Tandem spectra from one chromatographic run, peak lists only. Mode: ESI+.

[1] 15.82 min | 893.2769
> 810.971 100;
> 833.207 67;
> 874.571 64;
> 842.605 40;
> 817.013 32;
> 808.272 31;
> 812.029 29;
> 727.921 26;
> 809.250 24;
> 857.120 24;
> 725.889 24;
> 782.091 21;
> 836.233 19;
> 729.391 19

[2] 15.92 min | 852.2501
> 817.284 100;
> 355.124 38;
> 767.128 36;
> 768.074 31;
> 792.299 27;
> 770.836 23;
> 357.087 23;
> 504.994 23;
> 769.902 23;
> 808.519 23;
> 578.538 21;
> 521.199 20;
> 830.174 18;
> 816.084 18

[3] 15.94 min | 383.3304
> 365.253 100;
> 157.063 17;
> 301.037 11;
> 299.006 11;
> 326.895 11;
> 355.325 9;
> 323.092 9;
> 225.052 7;
> 197.159 6;
> 145.132 6;
> 171.143 6;
> 366.350 5;
> 245.072 5;
> 253.272 5

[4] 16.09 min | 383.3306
> 365.342 100;
> 247.253 30;
> 323.129 17;
> 301.162 15;
> 156.996 12;
> 163.149 12;
> 253.241 8;
> 298.969 8;
> 270.990 8;
> 239.158 7;
> 149.149 7;
> 213.219 7;
> 339.137 7;
> 324.193 6

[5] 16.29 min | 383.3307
> 365.248 100;
> 323.234 18;
> 247.214 16;
> 157.154 16;
> 213.161 10;
> 301.059 10;
> 225.160 9;
> 163.140 9;
> 325.136 9;
> 327.093 8;
> 271.268 8;
> 201.139 7;
> 257.154 7;
> 253.252 6

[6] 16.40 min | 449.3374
> 431.421 100;
> 389.184 95;
> 364.044 87;
> 390.832 73;
> 367.071 57;
> 433.172 50;
> 432.305 42;
> 365.022 42;
> 391.934 29;
> 129.025 28;
> 430.768 25;
> 387.020 23;
> 405.030 23;
> 285.243 22

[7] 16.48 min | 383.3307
> 365.259 100;
> 247.253 21;
> 323.219 17;
> 157.100 16;
> 285.244 15;
> 301.168 14;
> 366.363 13;
> 299.003 13;
> 338.930 12;
> 253.037 11;
> 163.046 11;
> 327.096 10;
> 211.118 10;
> 355.351 10

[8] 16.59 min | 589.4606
> 531.359 100;
> 529.406 29;
> 504.134 27;
> 571.546 25;
> 507.053 16;
> 505.045 9;
> 507.960 9;
> 570.531 8;
> 533.398 6;
> 501.759 6;
> 532.083 5;
> 495.438 5;
> 441.462 4;
> 502.574 4

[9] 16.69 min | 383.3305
> 365.314 100;
> 247.244 10;
> 366.279 8;
> 323.114 8;
> 271.052 7;
> 128.991 7;
> 327.323 7;
> 157.138 6;
> 325.054 6;
> 257.260 6;
> 296.243 6;
> 163.031 5;
> 301.041 5;
> 341.093 5

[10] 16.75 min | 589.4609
> 531.474 100;
> 503.970 43;
> 571.386 29;
> 506.937 27;
> 529.076 24;
> 505.017 23;
> 530.841 23;
> 507.867 9;
> 527.117 6;
> 545.080 6;
> 553.589 6;
> 492.207 5;
> 529.688 5;
> 580.547 5

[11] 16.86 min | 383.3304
> 365.258 100;
> 323.086 20;
> 325.184 18;
> 366.291 16;
> 341.192 15;
> 239.146 14;
> 247.299 11;
> 157.105 11;
> 301.053 10;
> 295.197 10;
> 243.225 9;
> 213.272 9;
> 355.255 9;
> 299.150 9

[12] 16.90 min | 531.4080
> 345.190 100;
> 513.349 64;
> 273.156 40;
> 291.158 28;
> 473.117 10;
> 111.059 9;
> 446.076 8;
> 446.946 6;
> 448.957 6;
> 125.150 4;
> 514.189 4;
> 185.198 3;
> 431.323 3;
> 471.269 3

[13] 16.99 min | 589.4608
> 571.422 100;
> 505.109 98;
> 531.348 98;
> 507.042 67;
> 529.448 54;
> 504.107 52;
> 507.850 30;
> 572.087 26;
> 501.546 22;
> 471.228 21;
> 502.667 20;
> 445.079 17;
> 454.099 15;
> 545.104 14

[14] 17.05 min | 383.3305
> 365.245 100;
> 323.102 30;
> 299.099 16;
> 247.234 13;
> 157.132 12;
> 271.228 12;
> 327.068 11;
> 175.158 10;
> 253.114 9;
> 301.121 9;
> 325.185 8;
> 219.166 8;
> 145.128 8;
> 366.166 8

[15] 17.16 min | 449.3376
> 431.375 100;
> 363.964 68;
> 366.977 62;
> 390.895 40;
> 364.930 39;
> 362.319 24;
> 392.960 24;
> 367.827 23;
> 285.130 22;
> 433.173 21;
> 389.326 19;
> 432.187 18;
> 129.018 15;
> 347.749 15

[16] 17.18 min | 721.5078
> 661.656 100;
> 703.734 60;
> 636.236 59;
> 637.084 48;
> 663.007 39;
> 677.314 32;
> 639.023 26;
> 663.691 25;
> 706.052 24;
> 623.613 19;
> 660.960 17;
> 603.274 17;
> 620.262 15;
> 679.566 15

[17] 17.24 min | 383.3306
> 383.330 100;
> 365.340 85;
> 327.143 18;
> 271.238 13;
> 299.023 12;
> 163.133 12;
> 157.029 11;
> 247.292 10;
> 301.160 9;
> 325.186 8;
> 253.219 8;
> 259.207 7;
> 339.084 7;
> 281.322 6

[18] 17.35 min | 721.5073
> 661.242 100;
> 636.918 99;
> 702.977 82;
> 635.952 73;
> 639.239 58;
> 662.281 44;
> 663.533 39;
> 658.762 38;
> 677.603 33;
> 675.967 33;
> 676.931 32;
> 705.682 28;
> 660.130 28;
> 640.237 24

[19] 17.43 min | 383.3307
> 365.259 100;
> 327.042 21;
> 247.297 16;
> 301.096 15;
> 339.107 11;
> 163.124 10;
> 157.125 8;
> 323.175 7;
> 285.304 7;
> 213.225 7;
> 175.163 6;
> 309.106 6;
> 355.424 6;
> 341.265 5

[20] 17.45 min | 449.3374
> 431.231 100;
> 391.054 50;
> 449.335 37;
> 366.955 36;
> 389.087 32;
> 432.105 30;
> 364.037 29;
> 364.956 25;
> 333.012 23;
> 433.272 15;
> 414.311 15;
> 392.055 14;
> 389.946 13;
> 413.197 13

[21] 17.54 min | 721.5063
> 636.148 100;
> 661.210 84;
> 637.229 69;
> 663.542 66;
> 662.296 55;
> 678.086 50;
> 639.036 49;
> 640.137 39;
> 703.551 38;
> 659.790 31;
> 679.626 20;
> 704.565 20;
> 658.693 20;
> 516.111 16

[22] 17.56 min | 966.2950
> 881.466 100;
> 922.086 87;
> 948.748 70;
> 905.968 68;
> 883.866 60;
> 906.916 38;
> 804.143 35;
> 850.065 30;
> 908.794 24;
> 836.814 24;
> 882.604 22;
> 924.792 20;
> 923.129 19;
> 904.957 17

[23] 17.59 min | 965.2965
> 947.237 100;
> 879.919 86;
> 883.063 62;
> 881.038 51;
> 905.075 40;
> 884.003 32;
> 870.058 29;
> 907.262 24;
> 942.532 22;
> 822.836 20;
> 906.016 18;
> 393.095 17;
> 913.565 17;
> 948.665 16

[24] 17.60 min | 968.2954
> 883.158 100;
> 910.762 59;
> 884.179 46;
> 906.432 29;
> 911.546 28;
> 863.987 27;
> 900.800 26;
> 905.614 26;
> 872.570 24;
> 909.705 23;
> 908.881 22;
> 881.727 20;
> 849.000 19;
> 515.349 18

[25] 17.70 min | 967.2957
> 885.085 100;
> 907.404 99;
> 881.936 79;
> 882.832 72;
> 905.477 66;
> 908.337 62;
> 909.623 51;
> 949.804 49;
> 822.348 41;
> 739.886 40;
> 377.722 39;
> 850.837 38;
> 723.292 37;
> 885.890 35

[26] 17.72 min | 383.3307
> 365.308 100;
> 157.094 13;
> 323.160 12;
> 247.262 10;
> 295.236 9;
> 285.293 9;
> 366.336 9;
> 271.178 8;
> 325.134 8;
> 298.916 8;
> 211.201 7;
> 253.205 7;
> 301.092 7;
> 161.200 6

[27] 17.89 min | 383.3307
> 365.270 100;
> 323.264 19;
> 163.108 16;
> 157.071 16;
> 247.259 14;
> 366.350 12;
> 298.047 11;
> 239.143 11;
> 213.034 10;
> 301.206 10;
> 324.729 9;
> 325.359 8;
> 295.222 8;
> 149.111 8

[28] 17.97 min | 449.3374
> 431.465 100;
> 391.138 63;
> 389.436 51;
> 364.025 37;
> 432.245 31;
> 433.207 24;
> 366.931 22;
> 351.251 21;
> 413.485 18;
> 307.239 16;
> 408.064 15;
> 128.982 14;
> 405.217 12;
> 441.141 12

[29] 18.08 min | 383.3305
> 365.326 100;
> 301.029 14;
> 325.201 12;
> 323.186 12;
> 271.254 10;
> 366.351 9;
> 299.001 8;
> 327.308 8;
> 157.062 7;
> 213.206 6;
> 285.298 6;
> 175.161 6;
> 324.173 6;
> 201.091 6

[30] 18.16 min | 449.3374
> 431.309 100;
> 449.341 88;
> 363.897 64;
> 366.955 47;
> 432.306 41;
> 391.027 37;
> 364.937 35;
> 389.133 33;
> 129.069 27;
> 333.096 21;
> 405.007 19;
> 362.933 18;
> 306.920 18;
> 361.185 17

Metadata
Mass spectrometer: LTQ Velos ETD
Sample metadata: run type: blank; method: LC-MS/MS lipidomics positive mode
Data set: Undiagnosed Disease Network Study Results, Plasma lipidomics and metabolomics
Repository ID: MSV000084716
